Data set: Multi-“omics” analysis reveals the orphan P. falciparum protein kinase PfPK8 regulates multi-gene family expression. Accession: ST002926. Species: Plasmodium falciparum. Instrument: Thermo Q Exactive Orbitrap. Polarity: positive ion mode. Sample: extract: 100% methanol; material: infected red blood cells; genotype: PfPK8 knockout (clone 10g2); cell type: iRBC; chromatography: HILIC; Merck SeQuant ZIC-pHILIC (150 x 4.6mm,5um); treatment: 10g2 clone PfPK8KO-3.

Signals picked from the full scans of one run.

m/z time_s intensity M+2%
332.562 843 9.5e7 -
971.200 843 3.8e6 -
123.055 843 3.3e6 -
179.048 844 1.8e6 -
490.250 845 2.2e6 -
615.174 847 1.1e7 17
308.128 848 3.8e6 -
360.224 849 3.6e6 -
308.062 849 2.6e6 -
345.079 849 1.6e6 -
198.097 854 1.1e7 1
461.272 854 7.1e6 5
344.066 854 6.4e6 -
112.050 854 3.0e6 -
237.063 854 2.6e6 -
473.119 854 1.5e7 3
384.115 854 3.1e6 4
362.076 854 2.7e6 -
330.073 854 2.2e6 4
132.065 859 3.5e7 1
148.048 862 2.1e6 -
120.065 863 2.4e7 -
316.150 863 2.7e6 -
258.110 864 7.4e7 -
102.055 866 4.4e6 -
148.073 866 4.0e6 -
148.044 866 2.0e6 -
170.042 866 2.0e6 -
148.060 868 2.3e8 1
130.050 868 2.3e7 -
295.113 869 3.5e6 -
306.129 869 2.9e6 -
425.044 869 2.3e6 -
249.108 871 1.3e7 1
132.077 872 1.4e7 -
375.223 874 1.8e6 -
302.135 875 3.2e6 -
90.055 878 7.0e6 -
156.077 882 8.1e7 -
110.071 882 2.1e6 -
430.229 882 2.0e6 -
134.045 883 2.2e7 1
215.618 883 5.1e6 -
184.043 887 3.5e6 -
608.088 887 1.8e6 -
262.051 887 1.6e6 -
184.056 887 1.9e7 -
428.036 888 2.1e6 -
339.143 888 2.0e6 -
184.073 891 1.4e9 1
367.139 891 1.0e8 2
428.179 891 2.6e7 4
245.113 891 2.1e7 -
325.043 891 6.7e6 -
508.109 891 3.3e6 -
124.999 891 2.8e6 -
550.205 891 2.4e6 -
98.984 891 1.8e6 -
300.084 892 1.7e6 -
147.064 898 4.7e6 -
263.052 898 3.0e6 -
147.093 898 2.5e6 -
147.076 900 2.2e8 1
130.050 900 6.5e7 1
397.150 900 3.1e6 -
276.728 900 2.1e6 -
148.073 900 1.8e6 -
147.089 902 2.6e6 -
214.084 903 2.9e7 1
404.214 904 1.8e6 -
336.048 905 5.0e6 -
414.163 905 4.9e6 2
431.073 906 2.9e6 -
191.066 908 3.1e6 -
335.064 909 1.8e6 -
296.029 909 1.7e6 -
231.097 910 1.2e8 1
133.061 910 2.5e7 1
489.114 910 9.0e6 4
245.061 910 4.6e6 -
349.054 910 3.5e6 -
276.155 911 3.0e6 -
485.199 915 1.5e7 5
244.165 917 1.2e7 -
288.155 917 2.8e6 -
104.071 921 6.2e7 1
87.044 923 3.5e6 -
86.060 923 2.0e6 -
211.084 927 1.9e6 -
248.088 932 1.8e6 -
216.063 934 2.0e6 -
122.081 935 1.1e7 -
196.961 935 2.7e6 -
324.059 936 2.4e6 -
98.984 936 2.1e6 -
319.072 937 5.3e6 4
106.050 941 1.5e7 1
142.026 947 1.3e7 1
418.204 947 1.6e6 -
283.045 948 7.1e6 2
